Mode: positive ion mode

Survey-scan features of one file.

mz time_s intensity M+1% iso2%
319.143 218 1.6e1 - -
130.162 218 4.2e1 - -
369.122 218 2.7e1 - -
468.046 219 3.4e1 - -
358.213 220 2.0e1 - -
110.022 220 1.0e1 - -
444.218 220 4.7e1 - -
565.162 220 3.2e1 - -
186.958 220 2.9e1 - -
363.176 220 1.3e1 - -
846.225 220 1.1e1 - -
112.962 220 9.6e0 - -
358.205 221 3.0e1 - -
468.142 221 1.1e1 - -
147.047 221 6.0e1 12 -
350.181 221 1.3e1 - -
111.988 221 9.1e0 - -
616.275 222 4.4e1 - -
128.955 223 4.9e1 - -
114.975 223 1.1e1 - -
128.953 223 4.3e1 - -
115.968 223 1.0e1 - -
606.305 224 3.5e1 - -
112.016 224 1.4e1 - -
113.966 225 5.7e1 - -
728.197 225 2.2e1 - -
667.852 225 4.3e1 75 -
391.194 225 1.3e1 - -
111.983 225 9.1e0 - -
141.962 226 3.7e1 - -
473.213 226 1.3e1 - -
598.634 227 1.0e1 - -
614.140 227 6.4e1 - -
1796.359 227 5.6e1 - -
1773.442 227 3.7e1 - -
1794.362 228 6.2e1 - -
585.989 228 5.6e1 - -
681.080 228 5.4e1 - -
1217.238 228 5.3e1 47 -
1193.276 228 3.4e1 - -
1212.194 228 2.4e1 - -
1757.445 228 2.1e1 - -
1219.213 228 2.1e1 - -
683.081 228 2.0e1 - -
1755.458 228 1.7e1 - -
318.208 228 4.1e1 - -
603.138 229 5.7e1 - -
318.040 229 1.6e1 - -
925.634 229 9.1e0 - -
680.073 229 6.2e1 - -
409.191 230 6.3e1 - -
115.971 230 1.1e1 - -
635.063 231 6.3e1 - -
608.613 231 5.0e1 - -
604.134 231 1.4e1 - -
1199.224 232 6.4e1 - -
1147.313 232 6.3e1 - -
600.114 232 5.8e1 - -
1198.228 232 5.2e1 - -
423.179 232 1.9e1 - -
171.118 232 1.4e1 - -
569.162 233 4.3e1 - -
591.606 233 2.1e1 - -
341.145 233 5.9e1 - -
592.120 233 5.8e1 - -
1182.236 233 5.3e1 - -
169.053 234 2.8e1 - -
112.014 234 1.3e1 - -
637.164 234 8.1e0 - -
587.150 234 3.1e1 - -
633.152 235 4.5e1 - -
227.171 235 3.1e1 - -
110.016 235 8.1e0 - -
649.129 236 2.4e1 - -
402.243 236 2.4e1 - -
644.303 236 2.5e1 - -
332.224 237 4.7e1 - -
177.057 238 3.9e1 - -
112.019 238 1.2e1 - -
128.957 238 3.5e1 - -
111.020 240 2.8e1 - -
158.005 240 1.8e1 - -
186.962 240 3.2e1 - -
110.021 240 1.0e1 - -
113.968 241 4.5e1 - -
632.311 241 3.5e1 - -
115.971 241 1.2e1 - -
102.023 241 1.0e1 - -
416.237 242 4.9e1 - -
403.261 242 3.6e1 - -
587.148 243 6.2e1 - -
415.253 243 5.4e1 - -
1167.267 243 2.2e1 - -
1520.297 244 6.2e1 - -
787.224 246 5.7e1 - -
293.069 246 3.7e1 - -
782.426 246 1.6e1 - -
128.953 246 3.0e1 - -
1404.212 246 1.4e1 - -
151.041 247 5.6e1 - -
